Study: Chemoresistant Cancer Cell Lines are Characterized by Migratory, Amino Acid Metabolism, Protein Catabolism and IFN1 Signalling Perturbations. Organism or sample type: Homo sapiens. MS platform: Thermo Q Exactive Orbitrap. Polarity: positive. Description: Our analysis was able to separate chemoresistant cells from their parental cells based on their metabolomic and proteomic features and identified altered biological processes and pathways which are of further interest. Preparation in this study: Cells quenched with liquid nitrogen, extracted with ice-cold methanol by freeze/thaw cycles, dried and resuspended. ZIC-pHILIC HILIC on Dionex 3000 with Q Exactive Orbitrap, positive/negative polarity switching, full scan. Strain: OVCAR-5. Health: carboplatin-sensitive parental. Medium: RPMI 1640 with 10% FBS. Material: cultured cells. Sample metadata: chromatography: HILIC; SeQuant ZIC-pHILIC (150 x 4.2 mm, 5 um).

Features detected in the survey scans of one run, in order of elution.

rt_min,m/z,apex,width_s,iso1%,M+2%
13.17,95.0605,1.3e6,24,-,-
13.17,229.1814,8.0e5,58,-,-
13.17,178.1226,7.4e5,34,-,-
13.17,161.0381,6.2e5,14,-,-
13.17,416.7789,5.8e5,13,-,-
13.19,951.0425,1.0e6,23,-,-
13.19,181.0084,8.3e5,10,-,-
13.19,500.7128,7.7e5,22,-,-
13.19,228.1080,7.7e5,13,-,-
13.19,210.0175,7.6e5,13,-,-
13.19,160.1809,5.6e5,38,-,-
13.21,855.9377,9.2e5,7,-,-
13.21,668.1369,6.0e5,11,-,-
13.22,149.0272,3.0e6,14,-,-
13.22,331.7553,9.9e5,8,-,-
13.22,950.9315,9.8e5,6,-,-
13.22,143.0815,6.1e5,13,-,-
13.24,144.9630,1.6e6,5,-,-
13.24,130.0863,1.2e6,16,-,-
13.24,688.1130,1.2e6,13,-,-
13.24,377.1407,1.1e6,14,-,-
13.24,285.2411,8.5e5,26,-,-
13.25,147.0764,5.9e5,14,-,-
13.27,333.5696,1.8e6,12,-,-
13.27,290.1280,1.4e6,16,-,-
13.27,196.8844,1.3e6,78,-,-
13.27,210.8989,1.2e6,35,-,-
13.27,349.7661,7.1e5,23,-,-
13.27,279.1589,6.4e5,47,-,-
13.27,383.2174,6.3e5,54,-,-
13.27,233.8907,5.7e5,9,-,-
13.28,374.7495,6.2e5,4,-,-
13.30,144.9665,2.0e6,29,-,-
13.31,402.1441,1.3e6,69,-,-
13.31,236.1501,1.1e6,15,-,-
13.31,232.1657,7.6e5,17,-,-
13.31,334.0711,7.0e5,9,-,-
13.31,333.8115,5.6e5,7,-,-
13.33,341.7638,2.0e6,43,-,-
13.33,282.1184,1.6e6,16,-,-
13.33,281.8202,1.6e6,58,-,-
13.33,176.0917,1.2e6,16,-,-
13.33,285.8170,1.1e6,48,-,-
13.33,300.2044,7.7e5,20,-,-
13.33,254.0690,7.6e5,21,-,-
13.33,315.0436,7.0e5,9,-,-
13.33,322.8276,5.8e5,32,-,-
13.33,178.0404,5.5e5,15,-,-
13.34,294.1184,1.9e6,10,-,-
13.34,341.1014,1.2e6,14,-,-
13.34,257.1512,9.4e5,63,-,-
13.34,506.7079,7.6e5,27,-,-
13.34,332.1466,6.9e5,13,-,-
13.34,217.0683,5.7e5,10,-,-
13.34,277.2294,5.5e5,5,-,-
13.36,144.9639,1.7e6,7,-,-
13.36,145.0042,1.6e6,13,-,-
13.36,212.1344,6.3e5,8,-,-
13.36,362.0836,6.2e5,14,-,-
13.37,351.1584,7.0e5,16,-,-
13.42,219.0268,1.1e6,22,-,-
13.42,255.1077,6.1e5,14,-,-
13.45,272.1341,1.6e6,15,-,-
13.46,274.0925,8.9e5,17,-,-
13.48,331.2542,8.7e5,30,-,-
13.48,381.1005,7.5e5,14,-,-
13.49,386.1462,1.1e6,12,-,-
13.49,830.0416,6.7e5,6,-,-
13.49,86.0961,6.1e5,18,-,-
13.49,284.1341,5.9e5,5,-,-
13.51,127.0390,2.3e6,20,-,-
13.51,204.0869,1.6e6,19,-,-
13.51,292.1028,1.1e6,17,-,-
13.51,308.0914,1.0e6,35,-,-
13.51,950.9283,8.8e5,13,-,-
13.51,413.2889,8.2e5,15,-,-
13.51,500.7135,8.2e5,9,-,-
13.51,349.7665,6.6e5,6,-,-
13.51,340.7388,6.2e5,5,-,-
13.51,209.1651,5.8e5,7,-,-
13.51,117.0660,5.7e5,15,-,-
13.52,163.0603,1.4e6,11,-,-
13.52,375.1986,1.0e6,13,-,-
13.52,147.0006,8.7e5,15,-,-
13.52,171.1490,7.2e5,12,-,-
13.52,146.9633,5.8e5,6,-,-
13.54,145.0299,1.2e6,70,-,-
13.54,227.1874,5.8e5,5,-,-
13.54,212.1758,5.6e5,48,-,-
13.55,332.0952,1.7e6,12,-,-
13.55,348.0702,1.4e6,13,-,-
13.55,132.0655,1.2e6,15,-,-
13.55,212.1122,1.1e6,9,-,-
13.55,761.1922,1.0e6,13,-,-
13.55,391.1010,6.3e5,4,-,-
13.55,472.3768,5.5e5,26,-,-
13.55,324.8657,5.5e5,11,-,-
13.57,244.0790,3.1e6,17,-,-
13.57,415.1436,1.7e6,16,-,-
13.58,220.0641,2.6e6,10,-,-
13.58,236.0725,2.0e6,24,-,-
13.58,950.7096,1.5e6,7,-,-
13.58,687.1002,1.1e6,12,-,-
13.60,136.0620,9.2e5,14,-,-
13.60,667.1253,6.0e5,9,-,-
13.62,542.0690,2.5e6,15,-,-
13.62,85.0284,1.4e6,15,-,-
13.62,212.0785,1.3e6,33,-,-
13.62,353.0749,9.3e5,9,-,-
13.62,372.0108,8.6e5,16,-,-
13.62,260.1713,8.0e5,6,-,-
13.62,414.7799,6.5e5,5,-,-
13.63,290.2093,1.2e6,8,-,-
13.63,428.0367,1.0e6,12,-,-
13.63,98.9838,7.1e5,5,-,-
13.65,708.0788,1.6e6,13,-,-
13.65,258.1633,9.2e5,5,-,-
13.66,103.9589,7.2e5,5,-,-
13.68,460.1556,2.2e6,12,-,-
13.68,205.1183,2.0e6,11,-,-
13.68,86.0963,1.8e6,5,-,-
13.68,504.7094,1.2e6,45,-,-
13.71,168.0768,1.7e6,14,-,-
13.71,465.1074,1.1e6,9,-,-
13.72,178.0860,1.1e6,8,-,-
13.74,446.1601,2.0e6,12,-,-
13.74,405.2082,1.5e6,14,-,-
13.75,86.0964,3.5e6,5,-,-
13.75,469.1976,1.3e6,13,-,-
13.75,149.0232,7.4e5,19,-,-
13.77,90.0550,2.3e6,15,-,-
13.77,92.0581,7.6e5,17,-,-
13.78,260.2221,1.9e6,8,-,-
13.80,309.1296,2.9e6,16,-,-
13.80,515.2131,2.5e6,10,-,-
13.80,462.1711,2.2e6,10,-,-
13.80,200.1131,1.7e6,19,-,-
13.80,361.0867,1.7e6,19,-,-
13.80,449.9913,1.7e6,12,-,-
13.80,192.1387,1.3e6,15,-,-
13.80,166.0625,1.1e6,8,-,-
13.80,447.1792,9.8e5,9,-,-
13.81,261.6049,2.2e6,12,-,-
13.81,361.0587,2.1e6,11,-,-
13.81,147.0223,1.8e6,19,-,-
13.81,408.6437,1.3e6,5,-,-
13.81,451.9896,1.1e6,13,-,-
13.83,206.0718,3.5e6,20,-,-
13.83,491.1803,2.9e6,15,-,-
13.83,273.0941,2.1e6,7,-,-
13.83,336.0880,1.8e6,16,-,-
13.83,384.0649,1.4e6,15,-,-
13.84,257.9933,3.1e6,15,-,-
13.84,283.1098,2.6e6,13,-,-
13.86,227.0506,1.5e6,8,-,-
13.86,165.0757,1.4e6,15,-,-
13.86,342.0665,7.4e5,10,-,-
13.87,198.9746,1.6e6,6,-,-
13.90,134.0813,1.8e6,10,-,-
13.92,276.1957,1.1e6,21,-,-
13.92,300.2039,8.0e5,9,-,-
13.93,147.0650,7.4e5,8,-,-
13.93,129.0545,7.2e5,6,-,-
13.93,90.0915,7.0e5,8,-,-
13.95,124.0870,7.2e5,16,-,-
13.95,697.5383,6.5e5,17,-,-
13.96,417.7747,1.4e6,17,-,-
13.96,207.0730,6.0e5,6,-,-
13.98,402.1438,6.8e5,17,-,-
13.98,284.0635,5.6e5,12,-,-
13.99,145.0008,1.4e6,17,-,-
13.99,146.9990,6.4e5,12,-,-
14.01,306.0616,2.0e6,16,-,-
14.01,800.8095,8.6e5,16,-,-
14.02,144.9941,3.1e6,20,-,-
14.02,144.9920,2.9e6,19,-,-
14.02,144.9727,2.3e6,16,-,-
14.02,147.9776,1.6e6,23,-,-
14.02,146.9683,1.5e6,16,-,-
14.02,146.9926,1.4e6,11,-,-
14.02,171.0959,1.2e6,19,-,-
14.02,145.0268,1.2e6,21,-,-
14.02,235.0802,1.1e6,14,-,-
14.02,327.8465,1.0e6,18,-,-
14.02,177.0694,1.0e6,10,-,-
14.02,233.0631,9.5e5,12,-,-
14.02,149.0233,8.8e5,14,-,-
14.02,175.1192,8.3e5,18,-,-
14.02,205.1183,8.1e5,9,-,-
14.02,273.0406,7.8e5,11,-,-
14.02,249.1845,7.6e5,17,-,-
14.02,194.1028,6.9e5,15,-,-
14.02,104.9590,5.7e5,15,-,-
14.04,146.9898,1.1e6,11,-,-
14.04,238.9148,1.1e6,20,-,-
14.04,144.9380,1.0e6,17,-,-
14.04,341.1014,9.5e5,14,-,-
14.04,285.8170,8.4e5,19,-,-
14.05,215.0355,8.2e5,12,-,-
14.05,244.8785,6.5e5,8,-,-
14.07,263.0735,1.5e6,15,-,-
14.07,286.0751,8.4e5,16,-,-
14.09,174.0873,2.3e6,16,-,-
14.09,145.0299,9.4e5,13,-,-
14.09,144.9568,8.5e5,8,-,-
14.09,219.0477,6.1e5,8,-,-
14.10,145.0048,1.5e6,6,-,-
14.10,105.0425,8.5e5,9,-,-
14.10,202.0688,6.9e5,11,-,-
14.12,132.9648,2.1e6,104,-,-
14.12,220.0816,1.3e6,11,-,-
14.12,252.1077,7.5e5,11,-,-
14.12,229.1816,5.6e5,13,-,-
14.13,323.8506,1.6e6,24,-,-
14.13,146.1653,1.5e6,79,-,-
14.13,362.7427,1.1e6,10,-,-
14.13,387.2490,1.1e6,19,-,-
14.13,277.2293,7.7e5,6,-,-
14.13,178.0861,6.9e5,19,-,-
14.13,414.7805,6.7e5,8,-,-
14.13,391.2842,6.3e5,13,-,-
14.15,132.0550,3.5e6,4,-,-
14.15,212.8973,8.6e5,23,-,-
14.16,400.2440,5.6e5,15,-,-
14.18,208.9386,5.7e5,10,-,-
14.19,282.1196,3.1e6,29,-,-
14.19,144.9623,2.2e6,10,-,-
14.19,343.1525,2.2e6,5,-,-
14.19,372.0103,1.8e6,13,-,-
14.19,464.3350,1.4e6,5,59,-
14.19,210.8988,9.9e5,25,-,-
14.19,343.9935,9.8e5,8,-,-
14.19,146.9599,9.2e5,5,-,-
14.19,433.9328,6.1e5,5,-,-
14.19,128.9369,5.8e5,7,-,-
14.21,133.0629,3.3e6,9,-,-
14.21,502.7109,1.5e6,25,-,-
14.21,331.2538,1.1e6,8,-,-
14.21,212.0852,8.7e5,5,-,-
14.22,365.9753,1.2e6,8,-,-
14.24,370.0129,3.5e6,11,-,-
14.24,87.0787,1.4e6,4,-,-
14.24,694.8456,1.3e6,9,-,-
14.24,570.8471,8.7e5,14,-,-
14.24,227.1874,7.2e5,14,-,-
14.25,198.0115,1.8e6,13,-,-
14.25,632.8462,1.3e6,15,-,-
14.27,281.9932,3.2e6,12,-,-
14.27,464.8831,2.1e6,17,-,-
14.27,595.9425,1.5e6,12,-,-
14.27,321.9859,1.3e6,10,-,-
14.27,511.9619,9.1e5,10,-,-
14.28,212.9359,3.3e6,21,-,-
14.28,176.0296,2.0e6,12,-,-
14.28,548.8655,1.6e6,19,-,-
14.28,703.4983,1.3e6,23,-,-
14.28,446.8460,9.2e5,14,-,-
14.30,340.8817,3.3e6,20,-,-
14.30,402.8824,2.0e6,19,-,-
14.30,380.8756,1.6e6,15,-,-
14.30,442.9010,1.5e6,19,-,-
14.30,387.9579,1.1e6,9,-,-
14.31,274.9358,2.1e6,25,-,-
14.31,610.8657,1.7e6,15,-,-
14.31,87.0553,9.8e5,5,-,-
14.33,262.0358,1.4e6,5,-,-
14.33,486.8655,1.1e6,18,-,-
14.34,358.9184,2.8e6,20,-,-
14.36,106.9717,3.6e6,30,-,-
14.36,252.9283,3.3e6,18,-,-
14.36,282.0055,3.1e6,6,-,-
14.36,237.0229,2.6e6,5,-,-
14.36,285.1280,1.6e6,8,-,-
14.36,128.9588,1.6e6,10,-,-
14.37,343.1646,3.2e6,14,-,-
14.40,500.8594,1.5e6,5,-,-
14.40,332.8683,1.2e6,5,-,-
14.42,132.8501,2.7e6,10,-,-
14.42,354.8769,2.0e6,12,-,-
14.42,129.9571,1.7e6,16,-,-
14.42,332.8945,1.2e6,15,-,-
14.42,396.0182,1.1e6,5,-,-
14.43,270.8944,3.1e6,9,-,-
14.43,228.9015,2.3e6,8,-,-
14.43,190.0710,1.6e6,20,-,-
14.43,233.9990,1.6e6,9,-,-
14.43,341.7635,1.5e6,7,-,-
14.43,294.8734,1.5e6,14,-,-
14.43,328.8533,1.4e6,13,-,-
14.45,431.9953,2.1e6,12,-,-
14.45,221.9880,1.7e6,10,-,-
14.45,350.8348,1.6e6,11,-,-
14.45,286.8604,1.5e6,16,-,-
14.46,164.0298,3.6e6,13,-,-
14.46,395.2152,3.1e6,66,-,-
14.46,115.0506,1.6e6,17,-,-
14.46,92.0582,1.0e6,23,-,-
14.48,131.3102,2.9e6,10,-,-
14.48,284.8631,2.2e6,16,-,-
14.48,194.1175,1.7e6,17,-,-
14.48,279.9466,9.2e5,7,-,-
14.49,179.0488,1.3e6,6,-,-
14.49,349.2645,1.2e6,6,-,-
14.49,491.9510,1.1e6,6,-,-
14.49,549.9110,8.2e5,9,-,-
14.51,276.7279,1.5e6,9,-,-
14.52,130.0636,1.5e6,5,-,-
14.52,681.5154,1.0e6,14,-,-
14.52,342.8220,9.8e5,4,-,-
14.52,410.7912,6.6e5,7,-,-
14.54,102.0552,1.7e6,15,-,-
14.55,125.0763,2.8e6,11,-,-
14.57,170.0925,3.5e6,22,-,-
14.57,165.0881,1.3e6,13,-,-
14.57,116.0708,1.1e6,19,-,-
14.57,246.1812,1.1e6,14,-,-
14.57,361.1828,1.1e6,9,-,-
14.57,174.0115,7.5e5,6,-,-
14.58,171.1129,1.3e6,53,-,-
14.58,184.0513,8.9e5,12,-,-
14.60,233.0629,9.9e5,8,-,-
14.60,450.8092,5.6e5,15,-,-
14.61,374.2365,1.4e6,38,-,-
14.61,110.0714,1.3e6,34,-,-
14.61,193.9745,1.1e6,11,-,-
14.61,235.0804,7.1e5,11,-,-
14.61,231.9701,6.6e5,11,-,-
14.61,543.7237,6.0e5,11,-,-
14.61,171.1495,5.5e5,9,-,-
14.63,309.8915,1.4e6,8,-,-
14.63,464.3347,1.3e6,36,-,-
14.63,194.1026,1.2e6,15,-,-
14.63,124.9998,1.1e6,10,-,-
14.63,276.1959,7.0e5,14,-,-
14.63,264.0139,5.7e5,15,-,-
14.63,131.0816,5.6e5,7,-,-
14.65,191.9776,3.4e6,10,-,-
14.65,249.9359,1.5e6,11,-,-
14.65,425.8091,1.4e6,11,-,-
14.65,367.8499,1.3e6,11,-,-
14.65,251.9332,1.1e6,10,-,-
14.65,262.0507,1.1e6,13,-,-
14.65,541.7265,6.3e5,8,-,-
14.66,365.8530,1.2e6,10,-,-
14.66,307.8947,1.1e6,12,-,-
14.66,423.8119,9.2e5,10,-,-
14.66,427.8060,8.6e5,11,-,-
14.66,485.7650,7.3e5,10,-,-
14.66,369.8472,6.4e5,10,-,-
14.66,352.7545,5.7e5,35,-,-
14.68,483.7679,8.9e5,11,-,-
14.68,811.5319,5.6e5,10,-,-
14.71,123.9716,8.5e5,56,-,-
14.72,249.1849,5.6e5,61,-,-
14.74,142.9007,2.2e6,54,-,-
14.74,184.0467,1.1e6,8,-,-
14.77,154.1004,1.9e6,14,-,-
14.77,748.7143,9.9e5,18,-,-
14.77,738.8039,7.7e5,18,-,-
14.77,147.0895,6.7e5,12,-,-
14.78,750.7121,1.5e6,22,-,-
14.78,745.7573,1.5e6,18,-,-
14.78,760.6234,1.4e6,25,-,-
14.78,734.8850,9.5e5,15,-,-
14.78,766.6191,9.1e5,47,-,-
14.78,190.1188,7.6e5,14,-,-
14.78,741.8356,5.6e5,23,-,-
14.80,747.7544,1.8e6,20,-,-
14.80,754.7065,1.7e6,19,-,-
14.80,769.5720,1.5e6,25,-,-
14.80,764.6182,1.5e6,26,-,-
14.80,735.8465,1.2e6,12,-,-
14.80,181.9302,9.0e5,44,-,-
14.80,753.6694,7.8e5,19,-,-
14.80,746.7933,7.6e5,13,-,-
14.81,759.6625,1.6e6,21,-,-
14.81,755.6687,1.5e6,25,-,-
14.81,765.5781,1.5e6,27,-,-
14.81,749.7510,1.4e6,19,-,-
14.81,730.8900,9.3e5,13,-,-
14.81,751.7473,8.2e5,16,-,-
14.81,743.7601,8.2e5,20,-,-
14.81,771.5684,7.9e5,28,-,-
14.81,725.9353,6.9e5,10,-,-
14.81,186.9545,6.2e5,21,-,-
14.83,757.6651,2.2e6,22,-,-
14.83,762.6200,1.8e6,27,-,-
14.83,742.7986,1.5e6,20,-,-
14.83,756.7022,1.2e6,13,-,-
14.83,732.8883,9.8e5,15,-,-
14.83,761.6577,9.3e5,24,-,-
14.83,781.4791,7.8e5,31,-,-
14.83,320.7706,6.1e5,35,-,-
14.84,752.7090,1.9e6,22,-,-
14.84,740.8020,1.3e6,15,-,-
14.84,193.9069,1.0e6,32,-,-
14.84,202.8565,7.9e5,38,-,-
14.84,727.9318,6.6e5,14,-,-
14.84,733.8483,6.1e5,13,-,-
14.84,729.9295,5.8e5,15,-,-
